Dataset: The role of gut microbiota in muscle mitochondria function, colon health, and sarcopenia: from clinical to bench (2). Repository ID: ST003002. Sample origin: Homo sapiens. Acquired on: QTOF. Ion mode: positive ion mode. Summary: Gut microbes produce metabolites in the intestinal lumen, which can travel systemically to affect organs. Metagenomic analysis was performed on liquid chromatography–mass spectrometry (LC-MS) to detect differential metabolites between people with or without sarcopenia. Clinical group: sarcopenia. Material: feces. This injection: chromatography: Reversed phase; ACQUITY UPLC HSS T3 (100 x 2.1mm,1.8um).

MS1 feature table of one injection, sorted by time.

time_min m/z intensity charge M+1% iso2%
8.07 499.302 2.6e2 - - -
8.08 295.227 7.9e2 - - -
8.09 124.024 8.0e2 - - -
8.09 432.237 8.0e2 - - -
8.09 80.948 2.4e2 - - -
8.10 350.317 1.1e3 1 26 -
8.10 457.292 2.9e2 - - -
8.11 119.085 6.2e2 - - -
8.11 453.166 3.5e2 - - -
8.11 240.987 3.1e2 - - -
8.12 349.198 5.8e2 - - -
8.12 409.342 1.0e3 - - -
8.12 277.180 7.2e2 - - -
8.13 379.331 5.0e2 - - -
8.13 525.318 4.4e2 - - -
8.13 476.345 2.9e2 - - -
8.14 473.325 8.0e2 - - -
8.14 339.251 7.0e2 - - -
8.14 332.280 3.8e2 - - -
8.14 89.060 3.0e2 - - -
8.15 462.259 1.6e3 1 24 -
8.15 527.332 2.9e2 - - -
8.17 443.351 5.8e2 - - -
8.17 551.356 3.8e2 - - -
8.17 158.997 3.4e2 - - -
8.17 455.317 2.6e2 - - -
8.18 549.342 1.1e3 1 35 -
8.18 408.347 3.8e2 - - -
8.20 475.341 7.9e2 - - -
8.22 180.978 1.2e3 - - -
8.22 319.224 1.1e3 - - -
8.22 262.981 5.7e2 - - -
8.22 439.357 4.5e2 - - -
8.22 314.268 8.3e2 - - -
8.22 142.976 6.4e2 - - -
8.22 104.993 6.3e2 - - -
8.22 501.354 3.7e2 - - -
8.23 107.967 5.0e2 - - -
8.23 157.974 4.5e2 - - -
8.23 240.988 2.8e2 - - -
8.24 297.242 1.3e3 - - -
8.24 441.335 6.1e2 - - -
8.24 163.133 4.9e2 - - -
8.25 279.232 8.8e2 - - -
8.25 95.085 3.2e2 - - -
8.26 401.341 5.2e2 - - -
8.26 418.388 3.8e2 - - -
8.26 449.286 3.7e2 - - -
8.27 516.233 5.7e2 - - -
8.27 473.240 5.3e2 - - -
8.28 375.289 9.7e2 - - -
8.28 945.452 3.0e2 - - -
8.29 410.326 1.4e3 1 29 -
8.29 521.344 7.1e2 - - -
8.30 339.268 1.1e3 - - -
8.31 929.479 6.0e2 1 75 -
8.31 665.457 3.6e2 - - -
8.34 373.274 1.7e3 1 25 -
8.34 830.638 6.1e2 - - -
8.34 531.324 3.6e2 - - -
8.34 529.349 3.6e2 - - -
8.34 561.338 3.3e2 - - -
8.34 575.390 2.7e2 - - -
8.35 803.541 1.6e3 1 47 -
8.35 547.359 1.4e3 1 37 -
8.35 355.264 1.2e3 - - -
8.35 461.337 1.2e3 - - -
8.35 501.318 7.5e2 - - -
8.35 563.353 7.0e2 - - -
8.35 591.381 6.6e2 - - -
8.35 549.374 5.9e2 - - -
8.35 573.375 3.4e2 - - -
8.35 515.296 2.7e2 - - -
8.36 476.305 1.3e3 - - -
8.36 850.607 7.9e2 1 71 -
8.36 897.676 7.9e2 - - -
8.36 898.679 7.9e2 - - -
8.36 828.626 7.2e2 1 69 -
8.36 589.369 3.4e2 - - -
8.36 289.191 1.2e3 - - -
8.36 477.316 8.6e2 - - -
8.36 499.301 3.4e2 - - -
8.37 545.343 6.4e2 - - -
8.37 479.335 3.8e2 - - -
8.37 335.220 2.7e2 - - -
8.38 311.221 4.4e2 - - -
8.38 503.333 2.7e2 - - -
8.41 945.675 8.0e2 1 62 -
8.41 109.101 4.4e2 - - -
8.41 309.257 1.1e3 - - -
8.41 455.351 8.1e2 - - -
8.41 395.363 7.6e2 - - -
8.41 401.320 5.2e2 - - -
8.41 327.269 3.8e2 - - -
8.42 518.420 4.1e2 - - -
8.42 203.180 3.9e2 - - -
8.43 81.070 4.2e2 - - -
8.45 163.133 5.6e2 - - -
8.46 385.342 1.5e3 1 22 -
8.46 491.372 4.5e2 - - -
